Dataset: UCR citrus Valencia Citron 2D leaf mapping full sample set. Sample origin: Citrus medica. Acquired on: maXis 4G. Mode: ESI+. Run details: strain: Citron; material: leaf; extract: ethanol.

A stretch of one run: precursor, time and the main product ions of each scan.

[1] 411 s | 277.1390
```
98.9740 Th, 9
109.0239 Th, 13
147.0423 Th, 6
149.0162 Th, 11
156.0410 Th, 6
165.0427 Th, 9
217.0428 Th, 7
221.0344 Th, 8
223.0103 Th, 5
227.0247 Th, 6
231.0503 Th, 9
240.0197 Th, 8
273.8680 Th, 9
277.1401 Th, 100
```

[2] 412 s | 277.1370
```
116.9887 Th, 3
127.0339 Th, 4
137.0275 Th, 3
147.0319 Th, 4
156.0377 Th, 20
159.0051 Th, 6
169.9871 Th, 5
178.0115 Th, 4
192.9422 Th, 4
206.8434 Th, 4
217.1311 Th, 8
224.1557 Th, 4
227.0347 Th, 5
277.1402 Th, 100
```

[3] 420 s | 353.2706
```
119.0527 Th, 13
119.0816 Th, 10
149.1367 Th, 12
170.0355 Th, 9
193.0185 Th, 14
201.1676 Th, 10
223.0806 Th, 12
243.2161 Th, 37
261.2220 Th, 100
262.2188 Th, 16
296.9641 Th, 12
308.0334 Th, 10
308.0788 Th, 12
317.9242 Th, 16
```

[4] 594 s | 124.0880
```
83.0683 Th, 12
124.0868 Th, 100
```

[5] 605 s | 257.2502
```
83.0756 Th, 7
85.1035 Th, 8
110.1059 Th, 9
113.1368 Th, 7
145.1257 Th, 6
149.1385 Th, 6
159.1343 Th, 7
165.1795 Th, 8
173.1559 Th, 11
177.1607 Th, 10
221.1539 Th, 8
236.1505 Th, 9
253.9082 Th, 7
257.2497 Th, 100
```

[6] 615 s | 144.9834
```
104.0462 Th, 7
116.9816 Th, 6
118.0336 Th, 6
119.0142 Th, 7
121.9466 Th, 6
121.9677 Th, 48
123.9653 Th, 12
131.9635 Th, 13
144.9845 Th, 100
```

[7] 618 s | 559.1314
```
76.9330 Th, 2
223.0674 Th, 3
252.8798 Th, 2
270.9846 Th, 1
299.0944 Th, 2
312.9452 Th, 2
339.2180 Th, 2
357.0633 Th, 2
373.0901 Th, 3
388.9581 Th, 2
410.2513 Th, 2
433.0113 Th, 2
498.6951 Th, 2
559.1323 Th, 100
```

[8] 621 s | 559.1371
```
184.8775 Th, 3
191.1098 Th, 3
233.1513 Th, 3
236.9635 Th, 4
271.8859 Th, 4
283.8870 Th, 3
372.0280 Th, 3
375.9055 Th, 4
401.8492 Th, 4
421.8453 Th, 5
502.0045 Th, 4
523.4119 Th, 4
557.3066 Th, 6
559.1316 Th, 100
```

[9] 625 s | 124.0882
```
102.9675 Th, 12
105.0074 Th, 5
124.0875 Th, 100
```

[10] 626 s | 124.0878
```
124.0401 Th, 15
124.0868 Th, 100
124.1917 Th, 6
```

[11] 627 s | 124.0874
```
120.9752 Th, 7
124.0873 Th, 100
```

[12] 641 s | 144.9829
```
117.9602 Th, 14
121.9673 Th, 100
123.9623 Th, 17
131.9623 Th, 25
144.9811 Th, 71
```

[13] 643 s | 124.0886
```
123.0837 Th, 20
123.9638 Th, 10
124.0344 Th, 17
124.0881 Th, 100
```

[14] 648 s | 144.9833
```
87.0206 Th, 5
121.9654 Th, 87
123.9642 Th, 17
131.9665 Th, 8
144.9807 Th, 100
```

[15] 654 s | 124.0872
```
79.0526 Th, 6
124.0885 Th, 100
```

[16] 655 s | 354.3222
```
117.0718 Th, 8
117.0915 Th, 8
139.1492 Th, 7
165.0934 Th, 10
169.1409 Th, 11
211.0960 Th, 10
289.9981 Th, 12
314.2968 Th, 11
329.2892 Th, 9
331.2993 Th, 21
332.3079 Th, 21
333.3060 Th, 10
333.3481 Th, 8
354.3185 Th, 100
```

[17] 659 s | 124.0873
```
84.9616 Th, 3
115.9562 Th, 4
124.0883 Th, 100
```

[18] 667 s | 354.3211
```
93.0403 Th, 10
109.0627 Th, 11
115.9649 Th, 12
117.0768 Th, 10
121.0328 Th, 20
185.1419 Th, 10
251.2722 Th, 10
313.2960 Th, 11
331.3020 Th, 100
331.9521 Th, 11
332.2968 Th, 19
341.1982 Th, 11
349.3207 Th, 11
354.3241 Th, 46
```

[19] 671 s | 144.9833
```
85.0418 Th, 12
121.9663 Th, 96
122.9688 Th, 7
123.9686 Th, 16
131.9646 Th, 15
144.9848 Th, 100
```

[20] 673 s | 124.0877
```
82.9375 Th, 8
124.0884 Th, 100
```

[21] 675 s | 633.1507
```
223.0630 Th, 3
225.0461 Th, 1
285.0098 Th, 1
288.0067 Th, 1
301.0579 Th, 1
355.0685 Th, 2
356.0791 Th, 1
357.0765 Th, 2
361.0138 Th, 1
371.1110 Th, 2
372.0986 Th, 3
373.1017 Th, 3
374.0988 Th, 2
633.1505 Th, 100
```

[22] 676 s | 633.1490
```
113.0618 Th, 1
167.0517 Th, 1
285.0117 Th, 2
297.0876 Th, 1
299.0571 Th, 2
300.0663 Th, 1
302.1283 Th, 1
356.0899 Th, 1
371.1048 Th, 2
372.1007 Th, 1
374.1042 Th, 1
547.8096 Th, 2
631.4498 Th, 1
633.1474 Th, 100
```

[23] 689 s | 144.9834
```
121.9670 Th, 100
123.9668 Th, 24
131.9628 Th, 36
133.9556 Th, 5
144.9852 Th, 82
```

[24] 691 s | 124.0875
```
123.0927 Th, 17
123.9638 Th, 5
124.0397 Th, 9
124.0877 Th, 100
```

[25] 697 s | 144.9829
```
121.9664 Th, 100
123.9632 Th, 9
131.9647 Th, 13
144.9843 Th, 56
```

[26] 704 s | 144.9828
```
85.0403 Th, 6
104.0441 Th, 8
121.8367 Th, 4
121.9682 Th, 100
122.9745 Th, 6
123.9631 Th, 11
131.9622 Th, 14
144.9829 Th, 74
```

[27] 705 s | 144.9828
```
121.9416 Th, 8
121.9665 Th, 100
123.9664 Th, 8
131.9636 Th, 16
133.9582 Th, 6
144.9837 Th, 51
```

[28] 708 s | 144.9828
```
121.9676 Th, 100
123.9652 Th, 14
131.9629 Th, 25
144.9828 Th, 63
```

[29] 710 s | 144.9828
```
121.9661 Th, 100
123.9654 Th, 15
131.9659 Th, 25
144.9835 Th, 96
```

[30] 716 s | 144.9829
```
121.9669 Th, 100
131.9637 Th, 16
133.9658 Th, 8
135.9692 Th, 5
144.9848 Th, 52
```

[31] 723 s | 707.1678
```
207.0351 Th, 4
223.0602 Th, 4
225.0424 Th, 4
225.0681 Th, 3
285.0151 Th, 4
299.0849 Th, 3
301.0590 Th, 5
356.0730 Th, 4
361.0166 Th, 3
445.2318 Th, 5
578.3505 Th, 4
704.1885 Th, 4
705.2107 Th, 4
707.1721 Th, 100
```

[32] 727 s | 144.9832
```
121.9671 Th, 100
123.9646 Th, 15
131.9627 Th, 15
144.9847 Th, 60
```

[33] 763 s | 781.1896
```
225.0448 Th, 4
299.0652 Th, 4
355.0714 Th, 4
360.0219 Th, 2
361.0275 Th, 1
371.1043 Th, 5
372.0998 Th, 7
373.1031 Th, 2
430.0873 Th, 2
431.0914 Th, 2
445.1195 Th, 2
447.1191 Th, 3
505.1185 Th, 1
781.1890 Th, 100
```

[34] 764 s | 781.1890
```
223.0649 Th, 2
225.0407 Th, 4
276.8840 Th, 2
371.1006 Th, 3
371.1237 Th, 3
372.1106 Th, 5
373.1015 Th, 3
426.9929 Th, 2
446.1392 Th, 4
466.9727 Th, 3
655.4866 Th, 3
779.2458 Th, 3
779.5010 Th, 6
781.1879 Th, 100
```

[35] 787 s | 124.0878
```
83.0598 Th, 1
124.0878 Th, 100
```

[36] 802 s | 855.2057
```
223.0644 Th, 6
225.0442 Th, 6
285.0109 Th, 6
299.0650 Th, 8
300.0630 Th, 5
301.0574 Th, 5
355.0708 Th, 12
356.0702 Th, 5
357.0712 Th, 6
371.0999 Th, 21
372.1042 Th, 14
373.0978 Th, 9
447.1204 Th, 7
855.2046 Th, 100
```

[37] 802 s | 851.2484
```
149.0485 Th, 23
223.0648 Th, 48
225.0421 Th, 27
281.0515 Th, 21
283.0295 Th, 28
285.0110 Th, 39
299.0627 Th, 56
355.0710 Th, 100
356.0669 Th, 23
359.0262 Th, 37
371.0988 Th, 53
429.0894 Th, 21
445.1198 Th, 27
808.0020 Th, 24
```

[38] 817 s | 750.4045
```
387.2180 Th, 5
693.3499 Th, 9
694.3660 Th, 6
695.3500 Th, 5
709.3808 Th, 100
710.3843 Th, 46
711.3809 Th, 44
712.3824 Th, 22
713.3926 Th, 4
```

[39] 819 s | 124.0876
```
83.0590 Th, 1
124.0874 Th, 100
```

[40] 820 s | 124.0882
```
115.9704 Th, 1
122.1432 Th, 1
124.0880 Th, 100
```

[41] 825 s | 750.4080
```
219.0948 Th, 4
317.0550 Th, 4
331.1525 Th, 5
449.1255 Th, 5
471.1556 Th, 7
473.1737 Th, 6
489.1866 Th, 4
693.3522 Th, 13
694.3585 Th, 5
695.3445 Th, 9
709.3833 Th, 100
710.3869 Th, 38
711.3741 Th, 25
712.3909 Th, 20
```

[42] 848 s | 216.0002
```
80.9483 Th, 37
87.9773 Th, 21
133.9303 Th, 12
133.9750 Th, 15
148.9403 Th, 12
170.0652 Th, 14
172.9926 Th, 9
173.9889 Th, 100
174.8314 Th, 7
174.9921 Th, 33
176.9579 Th, 11
191.0052 Th, 8
214.0717 Th, 9
216.0019 Th, 21
```

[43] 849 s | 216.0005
```
80.9475 Th, 22
87.9777 Th, 100
132.0824 Th, 9
134.0288 Th, 9
135.0926 Th, 10
173.0890 Th, 12
173.9878 Th, 88
186.1101 Th, 13
192.0001 Th, 12
193.0554 Th, 10
195.0115 Th, 14
211.0908 Th, 12
213.0885 Th, 11
215.9976 Th, 50
```

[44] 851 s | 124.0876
```
122.9668 Th, 2
123.0499 Th, 3
123.0907 Th, 8
123.9386 Th, 1
123.9651 Th, 15
124.0372 Th, 3
124.0884 Th, 100
```

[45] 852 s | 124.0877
```
83.0579 Th, 2
124.0879 Th, 100
```

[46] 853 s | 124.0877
```
123.0928 Th, 17
123.9651 Th, 16
124.0345 Th, 10
124.0877 Th, 100
```

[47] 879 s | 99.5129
```
83.0869 Th, 5
88.0054 Th, 75
89.0005 Th, 14
90.0002 Th, 7
90.0952 Th, 5
92.9471 Th, 16
97.0105 Th, 100
98.0071 Th, 44
```

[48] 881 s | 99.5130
```
74.9178 Th, 8
74.9389 Th, 8
80.0010 Th, 10
87.0056 Th, 35
88.0044 Th, 70
89.0099 Th, 8
96.0113 Th, 9
97.0101 Th, 100
97.0303 Th, 19
98.0073 Th, 45
```

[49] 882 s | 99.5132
```
78.9989 Th, 10
87.0049 Th, 72
88.0039 Th, 49
88.0225 Th, 10
89.0030 Th, 27
90.9476 Th, 9
92.9488 Th, 5
96.0113 Th, 58
97.0091 Th, 100
97.0286 Th, 30
98.0102 Th, 28
```

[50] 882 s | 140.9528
```
89.9418 Th, 6
97.9715 Th, 6
98.9784 Th, 8
106.9478 Th, 9
111.9486 Th, 6
113.9643 Th, 16
116.9873 Th, 9
118.9448 Th, 16
118.9677 Th, 7
121.9700 Th, 6
125.9748 Th, 10
128.9500 Th, 9
131.9700 Th, 8
140.9516 Th, 100
```

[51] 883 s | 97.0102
```
78.0012 Th, 100
87.0046 Th, 88
94.0080 Th, 59
```

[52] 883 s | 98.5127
```
77.0034 Th, 6
78.0052 Th, 11
87.0035 Th, 74
88.0053 Th, 19
95.0150 Th, 5
96.0097 Th, 100
97.0111 Th, 6
```

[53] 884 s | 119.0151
```
76.9330 Th, 39
85.9458 Th, 39
94.9439 Th, 36
96.0108 Th, 50
97.0155 Th, 54
104.9383 Th, 79
105.0146 Th, 55
107.0206 Th, 100
114.9554 Th, 30
117.0143 Th, 48
119.0162 Th, 29
```

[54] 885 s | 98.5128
```
82.9972 Th, 5
87.0043 Th, 69
88.0103 Th, 5
95.0133 Th, 4
96.0118 Th, 100
97.0109 Th, 9
```

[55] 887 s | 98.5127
```
77.9998 Th, 6
86.0072 Th, 7
87.0051 Th, 100
88.0062 Th, 23
88.0256 Th, 22
90.9461 Th, 6
95.0113 Th, 7
96.0092 Th, 53
```

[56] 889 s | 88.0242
```
77.9989 Th, 100
86.0035 Th, 30
```

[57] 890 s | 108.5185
```
79.0186 Th, 6
86.0070 Th, 15
87.0051 Th, 100
88.0250 Th, 6
90.9499 Th, 4
96.0098 Th, 84
97.0285 Th, 12
99.9476 Th, 6
106.0354 Th, 16
```

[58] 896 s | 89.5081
```
77.9998 Th, 15
86.0066 Th, 12
87.0051 Th, 100
```

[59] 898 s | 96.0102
```
78.0000 Th, 17
83.0023 Th, 5
86.0070 Th, 21
87.0053 Th, 100
90.9484 Th, 7
96.0103 Th, 40
```

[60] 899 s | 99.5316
```
78.0000 Th, 14
86.0062 Th, 5
87.0050 Th, 100
88.0047 Th, 8
96.0102 Th, 33
97.0104 Th, 5
```

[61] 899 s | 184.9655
```
84.9629 Th, 17
97.9715 Th, 13
99.9493 Th, 23
105.9356 Th, 14
113.9639 Th, 34
128.9359 Th, 14
141.9579 Th, 100
145.9283 Th, 15
153.9574 Th, 14
159.9699 Th, 47
160.9489 Th, 14
163.9372 Th, 18
177.9810 Th, 33
181.9532 Th, 29
```

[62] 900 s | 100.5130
```
80.9504 Th, 7
81.9426 Th, 4
87.0042 Th, 100
89.0021 Th, 8
90.9446 Th, 17
96.0084 Th, 68
97.0118 Th, 8
98.0096 Th, 9
```

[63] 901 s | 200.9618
```
107.9516 Th, 18
117.9424 Th, 14
118.9413 Th, 32
128.9522 Th, 100
132.9611 Th, 19
135.9439 Th, 16
146.9623 Th, 56
153.9538 Th, 16
155.9754 Th, 18
159.9638 Th, 16
176.9697 Th, 23
177.9567 Th, 32
177.9861 Th, 15
195.9663 Th, 17
```
